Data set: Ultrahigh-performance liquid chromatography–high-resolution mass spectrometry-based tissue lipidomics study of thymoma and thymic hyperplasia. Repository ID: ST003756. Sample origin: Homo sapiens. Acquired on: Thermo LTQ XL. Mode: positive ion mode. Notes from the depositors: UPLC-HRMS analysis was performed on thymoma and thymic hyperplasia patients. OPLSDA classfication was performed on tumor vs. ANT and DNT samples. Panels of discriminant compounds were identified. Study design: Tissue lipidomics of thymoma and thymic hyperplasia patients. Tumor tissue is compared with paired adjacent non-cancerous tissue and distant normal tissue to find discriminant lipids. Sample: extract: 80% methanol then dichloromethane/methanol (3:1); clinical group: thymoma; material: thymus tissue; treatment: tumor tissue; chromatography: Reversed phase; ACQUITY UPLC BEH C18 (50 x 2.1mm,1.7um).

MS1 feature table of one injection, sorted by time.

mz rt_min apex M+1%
528.306 8.15 1.3e4 -
503.294 8.17 4.1e4 -
572.487 8.17 2.2e4 -
794.720 8.17 1.3e4 50
814.558 8.18 1.8e4 66
633.602 8.18 1.5e4 -
768.646 8.18 1.3e4 -
588.544 8.20 2.8e4 -
600.518 8.20 1.3e4 44
772.550 8.21 1.3e4 -
835.562 8.23 1.5e4 -
772.622 8.23 1.3e4 -
794.952 8.26 1.2e4 -
834.669 8.28 3.3e4 54
834.539 8.28 3.3e4 47
834.656 8.28 3.0e4 50
810.668 8.28 2.6e4 48
810.524 8.28 2.2e4 -
835.656 8.28 1.8e4 43
198.739 8.28 1.6e4 -
811.655 8.28 1.2e4 -
708.553 8.29 5.7e4 45
810.535 8.31 2.4e4 59
810.657 8.31 2.3e4 54
810.506 8.31 2.1e4 52
810.698 8.31 2.0e4 57
810.489 8.31 1.7e4 -
844.602 8.31 1.5e4 -
811.554 8.31 1.3e4 -
835.519 8.31 1.1e4 -
196.850 8.32 2.9e4 -
208.652 8.32 1.8e4 36
811.534 8.32 1.4e4 -
834.630 8.34 9.5e4 50
834.564 8.34 8.8e4 50
834.470 8.34 1.8e4 -
820.641 8.34 1.3e4 -
811.680 8.34 1.1e4 -
811.645 8.35 2.8e4 -
724.499 8.35 1.8e4 -
724.551 8.35 1.7e4 -
834.697 8.35 1.7e4 -
846.632 8.35 1.6e4 -
202.652 8.35 1.5e4 -
681.453 8.35 1.3e4 -
724.561 8.35 1.2e4 -
640.551 8.37 4.8e4 37
605.583 8.37 2.3e4 -
198.744 8.37 1.7e4 -
856.578 8.37 1.7e4 57
742.570 8.37 1.2e4 -
810.554 8.38 4.3e4 -
814.610 8.38 1.9e4 -
835.532 8.38 1.4e4 -
607.375 8.38 1.4e4 -
834.571 8.40 8.3e4 51
680.498 8.40 7.4e4 33
834.642 8.40 7.2e4 53
752.548 8.40 7.2e4 21
810.640 8.40 6.4e4 -
683.488 8.40 6.0e4 10
680.461 8.40 5.3e4 39
680.507 8.40 4.3e4 38
811.576 8.40 4.1e4 -
824.614 8.40 1.9e4 59
198.746 8.40 1.8e4 -
495.233 8.40 1.4e4 38
269.284 8.41 6.1e4 19
680.452 8.41 2.8e4 -
196.855 8.41 2.7e4 -
709.492 8.41 1.5e4 -
794.964 8.41 1.2e4 -
810.642 8.43 2.7e4 -
764.572 8.43 2.3e4 -
708.477 8.43 2.1e4 -
604.580 8.44 4.9e4 -
607.372 8.44 1.9e4 52
198.741 8.44 1.6e4 -
495.226 8.44 1.6e4 -
429.146 8.44 1.1e4 -
780.551 8.46 2.4e4 42
773.608 8.46 1.9e4 -
810.541 8.46 1.2e4 -
807.615 8.46 1.2e4 70
807.613 8.47 1.4e4 60
685.433 8.47 1.2e4 -
582.507 8.49 3.0e4 -
104.070 8.49 1.5e4 -
116.143 8.49 1.4e4 -
608.380 8.49 1.3e4 -
709.540 8.49 1.3e4 52
931.605 8.49 1.2e4 47
777.567 8.49 1.2e4 -
806.603 8.49 1.1e4 -
680.513 8.50 2.5e4 -
708.482 8.50 2.3e4 52
835.631 8.50 1.9e4 -
558.522 8.52 2.1e4 -
384.346 8.52 1.7e4 -
826.629 8.52 1.6e4 -
174.160 8.53 4.2e4 -
551.302 8.53 2.4e4 -
930.603 8.53 2.3e4 -
685.608 8.53 1.4e4 54
610.539 8.53 1.2e4 -
792.587 8.55 3.1e4 41
711.623 8.55 1.2e4 29
100.736 8.56 4.3e4 -
102.091 8.56 3.6e4 -
863.632 8.58 7.9e4 -
666.566 8.58 1.9e4 50
712.586 8.59 6.2e4 48
636.576 8.59 1.6e4 36
818.566 8.59 1.5e4 -
118.086 8.61 6.5e4 -
608.523 8.61 4.8e4 30
311.013 8.61 3.7e4 -
636.554 8.61 1.9e4 42
250.956 8.61 1.8e4 -
237.091 8.63 1.1e5 -
177.033 8.63 7.5e4 -
113.107 8.63 5.0e4 -
864.635 8.63 2.2e4 -
171.149 8.63 2.1e4 -
115.122 8.63 2.1e4 -
429.403 8.63 2.1e4 33
111.091 8.63 2.0e4 -
794.567 8.64 4.4e4 43
145.169 8.64 1.6e4 -
279.159 8.66 3.3e4 -
776.556 8.66 3.2e4 49
521.510 8.66 2.0e4 31
1076.027 8.67 1.6e4 60
734.526 8.69 3.6e4 -
520.507 8.70 6.7e4 -
726.545 8.70 5.1e4 -
744.604 8.72 1.2e4 -
735.630 8.73 5.3e4 24
735.506 8.73 5.0e4 -
734.710 8.73 3.3e4 -
734.402 8.73 2.4e4 67
735.436 8.73 2.4e4 46
846.633 8.73 1.7e4 -
760.732 8.73 1.6e4 -
734.964 8.73 1.5e4 -
734.615 8.75 1.2e5 41
752.557 8.75 6.5e4 47
734.695 8.75 4.9e4 -
734.454 8.75 4.0e4 71
198.743 8.75 2.3e4 -
734.356 8.75 2.3e4 120
850.534 8.75 2.1e4 52
796.620 8.75 1.4e4 -
735.250 8.75 1.3e4 76
734.251 8.75 1.3e4 -
734.508 8.76 1.1e5 47
735.639 8.76 4.8e4 -
163.128 8.76 3.4e4 -
734.823 8.76 2.1e4 40
734.272 8.76 2.0e4 69
734.847 8.76 1.9e4 102
735.171 8.76 1.4e4 -
734.943 8.76 1.4e4 99
734.164 8.76 1.3e4 -
735.789 8.76 1.2e4 -
735.268 8.76 1.2e4 -
734.888 8.76 1.1e4 130
735.541 8.78 1.2e5 26
734.517 8.78 1.2e5 47
734.462 8.78 4.6e4 -
734.411 8.78 3.4e4 83
734.741 8.78 3.3e4 30
183.770 8.78 2.2e4 -
727.552 8.78 2.2e4 -
736.889 8.78 1.6e4 -
734.974 8.78 1.5e4 81
1149.840 8.78 1.5e4 -
734.216 8.78 1.4e4 -
735.154 8.78 1.3e4 -
735.010 8.78 1.3e4 153
735.143 8.78 1.2e4 -
166.019 8.79 6.9e4 -
737.593 8.79 3.4e4 -
183.895 8.79 2.4e4 -
727.547 8.79 2.4e4 -
163.239 8.79 2.1e4 -
734.953 8.79 1.5e4 -
734.112 8.79 1.3e4 -
734.201 8.79 1.2e4 -
761.621 8.81 1.2e5 -
183.645 8.81 5.7e4 -
762.550 8.81 2.3e4 -
734.291 8.81 1.9e4 -
734.981 8.81 1.8e4 79
734.931 8.81 1.6e4 -
186.983 8.81 1.5e4 -
166.131 8.82 6.5e4 -
186.854 8.82 3.9e4 -
198.738 8.82 3.4e4 -
734.808 8.82 1.9e4 -
734.327 8.82 1.8e4 123
735.019 8.82 1.6e4 127
734.987 8.82 1.4e4 101
740.386 8.82 1.1e4 -
761.562 8.84 1.0e5 -
734.797 8.84 3.0e4 -
760.376 8.84 2.4e4 -
794.957 8.84 2.3e4 -
734.342 8.84 1.9e4 97
760.355 8.84 1.8e4 -
186.976 8.84 1.8e4 -
800.603 8.84 1.8e4 -
734.997 8.84 1.7e4 73
734.240 8.84 1.4e4 -
734.633 8.85 1.2e5 -
734.655 8.85 7.4e4 40
734.487 8.85 6.5e4 50
734.770 8.85 2.9e4 -
734.317 8.85 2.3e4 82
794.944 8.85 2.2e4 -
760.319 8.85 2.2e4 -
734.801 8.85 2.0e4 -
734.334 8.85 1.9e4 100
734.306 8.85 1.8e4 103
734.871 8.85 1.7e4 110
617.987 8.85 1.6e4 -
731.588 8.85 1.5e4 -
761.792 8.85 1.5e4 -
166.241 8.85 1.2e4 -
166.019 8.87 9.6e4 -
734.499 8.87 7.4e4 -
761.541 8.87 6.7e4 -
735.529 8.87 6.2e4 -
196.851 8.87 4.9e4 -
735.470 8.87 2.4e4 -
761.413 8.87 2.2e4 81
429.158 8.87 2.2e4 -
734.856 8.87 1.5e4 -
241.404 8.87 1.2e4 -
764.593 8.88 6.9e4 14
198.741 8.88 3.0e4 -
760.384 8.88 2.0e4 -
760.167 8.88 1.7e4 -
732.630 8.88 1.4e4 -
761.101 8.88 1.2e4 -
635.643 8.90 1.6e4 -
965.605 8.90 1.5e4 -
760.200 8.90 1.5e4 -
761.295 8.90 1.3e4 -
763.609 8.91 4.7e4 -
760.805 8.91 2.6e4 54
190.274 8.91 2.6e4 -
735.640 8.91 2.3e4 -
760.987 8.91 2.1e4 -
198.745 8.91 2.1e4 -
760.329 8.91 2.0e4 -
760.251 8.91 1.9e4 -
761.113 8.91 1.9e4 174
761.049 8.91 1.7e4 -
760.656 8.93 1.2e5 45
760.497 8.93 6.4e4 78
760.710 8.93 5.9e4 46
760.485 8.93 5.9e4 60
760.454 8.93 5.2e4 62
760.420 8.93 3.7e4 111
169.021 8.93 3.1e4 -
760.908 8.93 2.7e4 66
761.431 8.93 2.2e4 72
761.246 8.93 1.7e4 -
761.184 8.93 1.3e4 -
733.615 8.94 1.2e5 -
760.665 8.94 1.2e5 21
760.693 8.94 7.3e4 31
760.465 8.94 6.3e4 55
761.672 8.94 5.4e4 19
761.533 8.94 4.9e4 -
283.741 8.94 4.3e4 -
168.910 8.94 3.8e4 -
760.865 8.94 2.6e4 57
760.846 8.94 2.5e4 68
760.288 8.94 2.5e4 73
761.079 8.94 2.2e4 81
761.426 8.94 2.2e4 71
761.062 8.94 1.8e4 78
761.224 8.94 1.7e4 144
761.164 8.94 1.2e4 -
190.148 8.96 6.4e4 18
760.837 8.96 3.5e4 -
760.344 8.96 3.2e4 215
761.444 8.96 2.9e4 -
760.824 8.96 2.7e4 58
761.390 8.96 1.9e4 118
761.184 8.96 1.5e4 -
731.578 8.96 1.2e4 -
761.915 8.96 1.2e4 -
761.646 8.97 5.3e4 -
198.734 8.97 3.2e4 -
761.458 8.97 2.3e4 -
761.171 8.97 1.3e4 -
794.557 8.98 7.6e4 -
810.668 8.98 5.0e4 -
190.399 8.98 2.9e4 -
760.311 8.98 2.4e4 120
818.565 8.98 1.9e4 63
760.298 8.98 1.9e4 149
760.920 8.98 1.7e4 72
760.929 8.98 1.7e4 -
876.549 8.98 1.4e4 -
762.738 8.98 1.3e4 -
760.782 9.00 3.4e4 54
760.881 9.00 2.5e4 75
760.968 9.00 1.6e4 -
760.946 9.00 1.5e4 118
760.213 9.00 1.4e4 -
1142.278 9.00 1.2e4 -
760.521 9.01 1.0e5 51
814.607 9.01 5.3e4 17
760.444 9.01 5.0e4 -
760.856 9.01 2.7e4 38
760.976 9.01 2.1e4 76
761.346 9.01 1.9e4 177
760.997 9.01 1.8e4 89
763.028 9.01 1.7e4 -
196.383 9.01 1.3e4 -
761.152 9.01 1.2e4 -
770.556 9.01 1.2e4 -
763.334 9.01 1.2e4 -
760.718 9.03 5.1e4 -
196.856 9.03 4.7e4 -
810.446 9.03 3.3e4 -
810.746 9.03 2.8e4 55
174.578 9.03 2.4e4 -
760.871 9.03 2.4e4 79
564.533 9.03 2.3e4 -
811.750 9.03 2.0e4 -
810.819 9.03 1.6e4 -
810.281 9.03 1.4e4 -
810.268 9.03 1.4e4 -
761.136 9.03 1.3e4 -
760.433 9.04 3.1e4 -
196.251 9.04 2.7e4 -
810.429 9.04 2.3e4 121
810.798 9.04 2.1e4 -
811.479 9.04 1.5e4 -
762.715 9.04 1.3e4 -
762.473 9.04 1.2e4 -
760.638 9.06 1.1e5 -
768.551 9.06 1.1e5 -
810.551 9.06 1.1e5 61
811.645 9.06 9.0e4 -
761.540 9.06 6.8e4 -
839.622 9.06 4.2e4 -
760.750 9.06 3.1e4 43
760.778 9.06 2.9e4 -
810.391 9.06 2.3e4 128
760.263 9.06 2.1e4 70
610.182 9.06 1.7e4 -
760.278 9.06 1.5e4 -
730.538 9.06 1.2e4 -
761.632 9.07 9.7e4 -
760.468 9.07 4.7e4 80
811.663 9.07 3.6e4 -
760.367 9.07 3.2e4 -
810.360 9.07 2.7e4 219
810.830 9.07 2.6e4 44
174.467 9.07 2.1e4 -
811.732 9.07 2.0e4 -
810.867 9.07 1.8e4 -
761.803 9.07 1.6e4 -
810.251 9.07 1.4e4 -
813.288 9.07 1.4e4 -
196.853 9.09 5.3e4 -
202.652 9.09 5.0e4 -
811.521 9.09 3.0e4 -
706.572 9.09 1.9e4 -
196.371 9.09 1.6e4 -
760.329 9.09 1.2e4 -
811.741 9.10 1.9e4 -
810.342 9.10 1.4e4 112
810.316 9.10 1.4e4 -
810.654 9.12 8.3e4 -
810.508 9.12 5.9e4 45
810.703 9.12 4.9e4 49
811.688 9.12 2.7e4 -
202.903 9.12 2.2e4 -
761.699 9.12 1.7e4 -
810.936 9.12 1.6e4 -
761.433 9.12 1.3e4 -
760.916 9.12 1.3e4 -
811.789 9.12 1.2e4 -
202.778 9.12 1.2e4 -
760.532 9.13 9.3e4 -
810.540 9.13 9.1e4 44
811.674 9.13 4.1e4 -
760.745 9.13 3.8e4 -
810.473 9.13 3.4e4 54
810.438 9.13 2.9e4 81
810.772 9.13 2.9e4 69
810.757 9.13 2.7e4 -
810.855 9.13 1.9e4 -
